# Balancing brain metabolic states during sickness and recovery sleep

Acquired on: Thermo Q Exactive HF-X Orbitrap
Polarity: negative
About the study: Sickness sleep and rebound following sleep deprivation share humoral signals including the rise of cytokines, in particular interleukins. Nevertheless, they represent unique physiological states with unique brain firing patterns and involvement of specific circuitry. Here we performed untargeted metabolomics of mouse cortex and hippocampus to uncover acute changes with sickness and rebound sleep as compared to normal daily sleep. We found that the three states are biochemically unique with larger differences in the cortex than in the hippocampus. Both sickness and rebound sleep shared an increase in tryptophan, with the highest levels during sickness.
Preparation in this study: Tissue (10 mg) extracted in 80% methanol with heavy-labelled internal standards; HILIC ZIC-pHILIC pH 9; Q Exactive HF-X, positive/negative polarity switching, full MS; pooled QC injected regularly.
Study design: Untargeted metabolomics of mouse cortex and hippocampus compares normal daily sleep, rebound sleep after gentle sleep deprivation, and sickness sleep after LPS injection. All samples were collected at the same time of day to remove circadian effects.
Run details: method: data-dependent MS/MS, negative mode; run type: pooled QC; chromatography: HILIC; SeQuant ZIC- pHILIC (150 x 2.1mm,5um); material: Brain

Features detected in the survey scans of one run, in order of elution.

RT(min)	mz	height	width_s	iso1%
9.99	531.9194	7.0e5	10	-
9.99	194.9235	6.8e5	9	-
10.01	159.9651	6.9e5	13	-
10.01	194.9399	5.5e5	9	-
10.02	112.0515	2.6e6	14	-
10.02	80.9632	7.5e5	8	-
10.02	179.0506	6.2e5	6	-
10.03	115.0763	5.8e6	5	-
10.03	101.0606	5.0e6	4	-
10.03	158.9252	4.1e6	7	-
10.03	73.0294	3.2e6	14	-
10.03	488.8772	1.3e6	7	-
10.03	326.9886	9.1e5	7	-
10.03	179.0358	6.6e5	4	-
10.05	161.0454	5.5e6	4	-
10.05	390.9002	5.0e6	8	-
10.05	322.0443	4.6e6	8	11
10.05	87.0087	2.0e6	5	-
10.05	333.0591	1.4e6	9	11
10.05	398.8858	1.2e6	8	-
10.05	420.0213	9.3e5	7	-
10.05	141.0192	8.6e5	9	-
10.05	586.8543	5.7e5	9	-
10.06	116.9284	6.6e6	5	-
10.06	512.8227	3.9e6	9	7
10.06	229.0117	3.2e6	17	6
10.06	96.9643	8.9e5	5	-
10.06	99.0086	7.6e5	9	-
10.07	277.0328	4.1e6	8	8
10.07	87.0451	3.8e6	8	-
10.07	194.9499	1.9e6	9	-
10.07	166.9935	1.8e6	29	-
10.07	125.0242	1.6e6	9	12
10.07	96.9724	1.3e6	7	-
10.07	194.9527	7.8e5	8	-
10.07	294.9274	7.1e5	8	-
10.07	96.9662	5.5e5	4	-
10.09	161.0454	4.9e6	4	8
10.09	156.9459	3.4e6	11	-
10.09	87.0087	2.0e6	6	-
10.09	316.8688	1.1e6	10	-
10.09	610.7999	9.3e5	9	-
10.09	179.0515	8.9e5	7	18
10.09	412.8821	8.1e5	10	-
10.10	194.9004	2.9e6	7	-
10.10	254.9132	1.5e6	9	-
10.10	272.9336	1.3e6	11	-
10.10	308.0573	6.9e5	28	-
10.10	370.9103	5.5e5	11	-
10.12	197.8948	6.1e6	11	13
10.12	334.8796	1.9e6	9	-
10.12	314.9053	1.1e6	15	-
10.12	236.9026	8.9e5	10	-
10.12	447.8177	6.2e5	11	-
10.13	178.8842	3.7e6	9	-
10.13	216.9283	1.5e6	15	-
10.13	294.8715	6.1e5	16	-
10.14	115.0763	5.4e6	5	-
10.14	93.0345	5.3e6	7	-
10.14	89.0244	3.5e6	2	-
10.16	356.9993	1.6e6	7	-
10.16	238.9769	7.5e5	7	-
10.17	101.0607	4.6e6	10	-
10.17	143.1076	4.0e6	10	-
10.17	230.9910	1.6e6	9	-
10.17	71.0138	1.0e6	5	-
10.19	275.0216	3.6e6	7	10
10.19	129.0920	3.0e6	11	-
10.19	274.0253	1.0e6	6	13
10.19	72.9931	5.9e5	6	-
10.20	121.0294	5.0e6	9	-
10.20	132.5688	1.1e6	6	-
10.20	133.4617	1.1e6	6	-
10.20	560.1403	1.0e6	9	22
10.20	358.9477	9.0e5	8	8
10.21	89.0244	4.6e6	9	-
10.21	174.0406	3.4e6	38	-
10.21	133.0116	2.4e6	10	-
10.21	133.0025	2.1e6	5	7
10.22	91.0220	6.4e6	3	-
10.22	138.0195	4.4e6	18	-
10.22	133.0173	2.7e6	7	-
10.22	331.9476	1.2e6	7	15
10.22	115.9206	8.8e5	10	-
10.22	231.1349	8.7e5	8	-
10.22	133.0193	6.0e5	7	-
10.24	232.9394	3.5e6	10	4
10.28	219.1753	3.8e6	12	-
10.29	105.9893	1.9e6	38	-
10.29	221.0600	1.2e6	9	9
10.31	115.0763	5.5e6	11	-
10.31	174.9469	7.5e5	49	-
10.32	91.0220	6.7e6	8	-
10.32	101.0607	5.1e6	35	-
10.32	87.0451	3.9e6	16	6
10.32	140.0117	2.0e6	13	-
10.32	166.9935	1.4e6	4	-
10.34	296.8199	4.1e6	24	-
10.34	289.0329	2.3e6	8	7
10.35	135.0298	1.8e6	8	-
10.38	73.0294	2.7e6	32	-
10.38	180.8998	9.1e5	39	-
10.38	306.9397	7.9e5	9	9
10.40	91.0220	6.5e6	12	-
10.40	319.0433	1.5e6	8	11
10.40	297.8200	9.6e5	23	8
10.41	143.1076	3.6e6	6	-
10.41	274.8722	1.1e6	29	-
10.44	78.9590	4.6e6	12	-
10.44	93.0012	1.1e6	16	-
10.44	282.0201	9.9e5	9	21
10.44	205.8950	8.5e5	34	-
10.44	664.9737	5.8e5	8	26
10.45	121.0293	4.9e6	15	-
10.45	112.0515	2.7e6	4	-
10.49	115.0763	5.6e6	9	-
10.49	216.8536	1.8e6	15	-
10.49	114.9339	9.9e5	22	-
10.51	102.0559	8.2e5	10	-
10.52	121.0294	5.0e6	20	-
10.52	180.5216	1.4e6	3	15
10.52	143.9154	6.1e5	28	-
10.54	143.1076	3.7e6	9	-
10.54	194.9057	2.9e6	16	-
10.54	112.0515	2.8e6	4	-
10.54	429.0874	2.2e6	8	11
10.54	151.0399	1.0e6	14	-
10.54	263.4751	6.1e5	8	17
10.55	93.0345	5.0e6	14	-
10.55	157.1232	4.8e6	19	-
10.55	87.0450	3.8e6	12	-
10.55	426.0221	7.5e5	8	11
10.55	527.9577	6.1e5	9	26
10.57	402.9946	5.0e6	8	9
10.57	219.1753	3.5e6	5	-
10.57	180.5216	1.8e6	5	11
10.57	461.9760	1.1e6	9	12
10.58	114.9340	1.0e6	4	-
10.58	538.0146	6.3e5	10	12
10.60	121.0293	4.5e6	5	-
10.60	166.9935	1.5e6	12	-
10.63	91.0220	6.4e6	12	-
10.63	115.0763	5.5e6	8	-
10.63	138.0195	4.1e6	8	-
10.64	117.9285	2.1e6	34	-
10.64	241.0594	1.1e6	10	8
10.65	143.1076	3.6e6	6	-
10.65	219.1753	3.5e6	8	-
10.65	194.9057	3.4e6	9	-
10.65	112.0515	3.0e6	5	-
10.65	216.8536	2.0e6	13	-
10.65	294.8308	1.7e6	25	-
10.67	115.0763	5.5e6	6	-
10.67	114.9339	9.9e5	11	-
10.68	275.0884	1.3e6	7	13
10.68	356.9992	9.3e5	8	10
10.70	161.9135	1.1e6	22	-
10.71	138.0195	4.1e6	5	-
10.71	358.9476	3.9e6	8	7
10.71	519.0521	7.2e5	6	14
10.73	156.9460	4.9e6	6	-
10.73	194.9057	3.1e6	4	-
10.73	86.9746	7.0e5	21	-
10.74	112.0515	2.7e6	38	-
10.74	563.1132	7.0e5	4	-
10.76	403.0084	4.0e6	4	12
10.76	434.9862	1.6e6	8	7
10.76	166.9935	1.6e6	36	-
10.76	401.0600	1.2e6	3	-
10.77	285.0727	5.6e6	6	12
10.77	138.0195	4.1e6	33	-
10.77	284.9107	1.3e6	6	-
10.77	234.9233	7.7e5	5	-
10.77	209.0302	7.1e5	14	-
10.77	374.8661	5.8e5	4	-
10.78	151.0380	6.2e6	4	13
10.78	101.0606	4.9e6	27	-
10.78	726.7951	1.1e6	3	-
10.80	214.9365	5.8e6	2	21
10.80	479.0471	4.8e6	6	16
10.80	130.0326	8.6e5	5	-
10.81	351.3110	9.7e5	3	-
10.82	156.9416	2.8e6	7	-
10.84	95.9799	6.0e6	4	-
10.84	360.9494	4.9e6	5	-
10.84	184.9855	3.3e6	8	-
10.84	966.7959	2.5e6	21	-
10.84	156.9405	1.6e6	5	-
10.84	276.8859	1.2e6	19	-
10.85	156.9497	4.1e6	11	-
10.85	216.9341	1.5e6	21	-
10.85	272.9335	9.5e5	17	-
10.85	374.8869	9.1e5	14	-
10.85	76.9790	6.1e5	3	-
10.86	173.9489	4.3e6	11	-
10.86	185.9413	4.3e6	8	-
10.86	87.4762	3.9e6	11	-
10.86	106.9645	3.8e6	9	-
10.86	151.0399	1.5e6	98	-
10.86	407.8380	1.5e6	12	-
10.86	131.7225	7.9e5	14	-
10.86	68.7219	5.6e5	19	-
10.87	186.9355	5.4e6	15	-
10.87	87.7311	4.8e6	13	-
10.87	87.7320	3.6e6	13	-
10.87	86.9759	3.2e6	8	-
10.87	201.4123	2.7e6	6	-
10.87	86.9810	2.6e6	9	-
10.87	790.8318	2.5e6	8	-
10.87	205.9385	1.7e6	8	-
10.87	248.8868	1.4e6	18	-
10.87	185.1546	9.5e5	24	-
10.87	107.9634	8.5e5	5	-
10.87	131.7239	7.8e5	14	-
10.87	80.9632	7.4e5	11	-
10.87	86.9702	7.2e5	11	-
10.87	412.8334	6.0e5	4	-
10.87	239.0609	5.7e5	13	-
10.88	548.8541	3.9e6	10	-
10.88	878.8138	3.5e6	21	-
10.88	86.9679	3.1e6	5	-
10.88	138.9354	3.0e6	9	-
10.88	276.8801	1.5e6	26	-
10.88	95.9936	9.9e5	14	-
10.88	86.9785	7.0e5	6	-
10.88	96.9945	6.8e5	14	-
10.88	583.8022	5.7e5	7	-
10.90	256.8713	2.9e6	28	-
10.90	196.9149	9.5e5	12	-
10.90	205.9133	9.2e5	10	-
10.90	392.8765	7.7e5	9	-
10.91	174.9622	6.2e6	8	-
10.91	156.9429	5.0e6	11	-
10.91	156.9618	3.8e6	6	-
10.91	174.9442	3.4e6	7	-
10.91	156.3753	2.0e6	7	-
10.91	157.5198	1.9e6	5	-
10.91	352.8417	1.6e6	8	-
10.91	349.0146	1.6e6	5	-
10.91	87.2112	1.1e6	7	-
10.91	86.7390	1.1e6	6	-
10.91	78.9569	1.0e6	11	-
10.91	68.7213	6.7e5	23	-
10.91	107.4650	6.6e5	10	-
10.92	174.9490	4.9e6	4	-
10.92	165.0406	1.7e6	30	-
10.92	76.9797	1.0e6	8	-
10.92	724.8185	8.2e5	14	-
10.92	579.7957	5.7e5	10	-
10.94	89.0243	3.3e6	26	-
10.94	156.9500	3.0e6	20	-
10.94	350.9726	2.1e6	10	-
10.94	199.1702	1.7e6	12	-
10.94	406.8402	1.4e6	13	-
10.94	550.8424	1.2e6	12	-
10.95	305.0685	1.0e6	6	-
10.95	241.8478	5.6e5	21	-
10.96	249.8846	1.5e6	21	-
10.96	76.9794	5.7e5	6	-
10.98	374.8784	5.0e6	21	-
10.98	174.9774	2.5e6	6	-
10.98	171.1390	2.4e6	155	-
10.98	165.0192	7.6e5	11	-
10.98	207.1025	6.9e5	11	-
10.99	275.8817	6.2e6	31	-
10.99	143.1076	4.2e6	25	-
10.99	281.9338	8.1e5	19	-
10.99	611.1446	6.3e5	10	-
11.00	156.9627	2.2e6	4	-
11.00	174.9139	1.7e6	16	-
11.00	403.8318	1.3e6	13	-
11.00	450.8458	1.1e6	22	-
11.00	350.9762	1.0e6	3	-
11.00	879.8158	7.6e5	6	-
11.01	91.0220	7.1e6	17	-
11.01	121.0293	4.6e6	23	-
11.01	272.8874	3.0e6	33	-
11.02	156.9511	1.2e6	9	-
11.05	432.8351	8.1e5	21	-
11.05	116.9641	5.5e5	12	-
11.06	93.0344	5.1e6	27	-
11.06	88.9879	1.4e6	9	-
11.06	174.9166	7.6e5	21	-
11.06	234.9356	7.5e5	15	-
11.08	174.9635	2.6e6	7	-
11.08	129.0191	1.2e6	11	-
11.08	351.3109	8.0e5	11	-
11.08	156.9524	7.0e5	12	-
11.09	107.9633	6.9e5	8	-
11.10	157.1232	5.2e6	28	-
11.10	173.0091	2.5e6	8	-
11.12	174.2846	3.3e6	3	-
11.12	175.6321	3.2e6	3	-
11.13	138.9704	3.6e6	9	-
11.14	156.9301	1.2e6	16	-
11.17	73.0294	2.7e6	25	-
11.17	350.9331	7.8e5	21	-
11.18	121.0293	4.5e6	5	-
11.18	86.9813	6.8e5	6	-
11.18	354.8384	5.5e5	9	-
11.19	174.9753	5.1e6	16	-
11.19	96.9694	3.9e6	3	-
11.19	274.9196	1.1e6	11	-
11.19	129.0385	7.3e5	83	-
11.19	234.9356	6.8e5	4	-
11.20	194.9272	5.1e6	7	-
11.20	156.9306	1.2e6	4	-
11.20	196.8851	1.0e6	9	-
11.20	448.8878	9.7e5	11	-
11.20	98.9558	7.0e5	8	-
11.22	174.9379	4.6e6	14	-
11.22	156.9605	8.1e5	2	-
11.22	274.9282	5.8e5	5	-
11.23	214.9365	4.9e6	8	-
11.23	174.9763	3.5e6	2	-
11.23	174.9989	8.7e5	11	-
11.25	174.9391	2.8e6	3	-
11.25	275.0173	6.5e5	9	-
11.25	234.9357	6.3e5	7	-
11.26	87.0450	4.1e6	42	-
11.26	350.9099	7.7e5	5	-
11.27	115.0763	5.8e6	9	-
11.27	121.0294	4.7e6	11	-
11.30	93.0345	4.9e6	10	-
11.30	84.0090	2.3e6	38	-
11.31	157.1232	5.2e6	6	-
11.31	96.9695	4.0e6	44	-
11.31	219.1753	3.8e6	60	-
11.31	73.0294	2.8e6	7	-
11.32	442.0169	1.4e6	9	-
11.32	352.8997	6.0e5	26	-
11.32	174.9990	6.0e5	15	-
11.34	174.9147	5.4e5	11	-
11.35	101.0607	5.0e6	9	-
11.35	138.0195	4.3e6	4	8
11.35	174.9757	3.4e6	4	-
11.35	174.9381	3.1e6	11	-
11.37	115.0763	6.0e6	7	-
11.37	157.1232	4.9e6	9	-
11.37	87.0450	4.2e6	6	-
11.37	85.0294	4.1e6	10	-
11.37	89.0243	4.0e6	17	4
11.37	129.0920	3.2e6	65	-
11.37	133.0869	5.6e5	26	-
11.38	174.9528	4.9e6	7	-
11.38	93.0345	4.9e6	5	-
11.38	73.0294	3.5e6	6	4
11.38	176.9356	2.2e6	40	-
11.39	101.0607	5.0e6	13	-
11.39	138.0195	4.5e6	6	8
11.39	143.1076	4.0e6	13	-
11.39	174.9367	2.9e6	4	-
11.39	84.0090	2.1e6	2	-
11.40	174.9746	3.0e6	4	-
11.40	111.0086	2.5e6	5	-
11.40	175.6319	2.1e6	10	-
11.42	174.9394	1.9e6	3	-
11.43	116.9284	6.3e6	21	-
11.43	84.0090	2.5e6	17	-
11.43	156.9619	8.3e5	14	-
11.44	73.0294	3.2e6	11	-
11.44	87.0087	7.0e5	9	-
11.44	366.9835	6.7e5	8	-
11.50	115.0763	5.8e6	12	-
11.50	166.9936	1.7e6	30	-
11.52	94.9805	7.1e6	8	-
11.52	116.9284	6.0e6	5	-
11.52	168.9907	2.1e6	4	-
11.53	174.9685	5.7e5	5	-
11.54	93.0345	5.1e6	11	-
11.56	138.0195	3.9e6	7	-
11.56	168.9907	2.8e6	6	-
11.56	129.0920	2.8e6	8	-
11.56	514.9525	1.1e6	8	10
11.56	305.8752	7.9e5	9	44
11.57	157.1232	5.3e6	12	-
11.57	205.0352	8.5e5	8	-
11.57	234.9357	7.5e5	18	-
11.58	121.0294	4.7e6	9	-
11.58	174.9529	3.0e6	13	-
11.63	91.0220	6.0e6	3	-
11.63	174.9521	3.2e6	19	-
11.63	314.8994	3.2e6	8	-
11.64	94.9805	6.9e6	9	-
11.64	93.0345	5.3e6	3	-
11.64	101.0607	4.6e6	3	-
11.64	73.0294	3.0e6	6	-
11.64	89.0244	2.6e6	9	-
11.64	88.0403	6.7e5	52	-
11.65	91.0220	6.8e6	13	-
11.65	143.1076	3.7e6	4	-
11.65	174.2849	9.7e5	9	-
11.67	174.9384	2.4e6	12	-
11.68	94.9806	6.2e6	3	-
11.70	101.0606	4.7e6	7	-
11.71	230.5295	1.2e6	8	14
11.73	214.9365	3.4e6	9	-
11.74	174.9381	2.2e6	5	-
11.74	174.9763	1.5e6	3	-
11.74	174.2847	1.0e6	14	-
